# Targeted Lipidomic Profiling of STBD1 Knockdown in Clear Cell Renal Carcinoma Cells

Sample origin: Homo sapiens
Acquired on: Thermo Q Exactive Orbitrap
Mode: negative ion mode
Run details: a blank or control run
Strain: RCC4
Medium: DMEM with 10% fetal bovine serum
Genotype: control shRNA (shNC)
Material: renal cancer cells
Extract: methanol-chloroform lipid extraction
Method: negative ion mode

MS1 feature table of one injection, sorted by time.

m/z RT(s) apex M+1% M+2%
1306.742 739 3.0e4 - -
1240.754 739 2.9e4 - -
1135.796 739 2.6e4 - -
858.625 739 2.3e4 - -
808.626 739 1.7e4 - -
637.590 741 3.8e4 - -
1465.971 741 1.7e4 - -
511.885 741 1.6e4 - -
458.868 741 1.3e4 - -
239.165 741 1.2e4 - -
248.991 741 1.1e4 - -
362.876 741 1.0e4 - -
200.940 741 1.0e4 - -
285.909 741 1.0e4 - -
944.651 742 1.2e5 57 27
710.632 742 1.0e5 41 -
966.648 742 7.2e4 63 -
866.592 742 7.0e4 - -
888.631 742 5.1e4 56 -
864.595 742 5.0e4 59 -
784.669 742 4.1e4 - -
824.611 742 4.0e4 - -
956.617 742 2.2e4 - -
626.800 742 1.9e4 - -
390.892 742 1.5e4 - -
257.140 742 1.2e4 - -
808.835 742 1.1e4 - -
359.208 742 1.1e4 - -
700.603 744 9.1e4 60 37
692.621 744 6.2e4 31 -
682.593 744 4.9e4 - -
740.642 744 4.9e4 55 -
727.622 744 3.9e4 - -
640.841 744 3.1e4 - -
709.611 744 2.3e4 - -
531.884 744 1.4e4 - -
784.830 744 1.3e4 - -
420.897 744 1.1e4 - -
269.140 744 1.1e4 - -
695.596 746 9.3e4 50 -
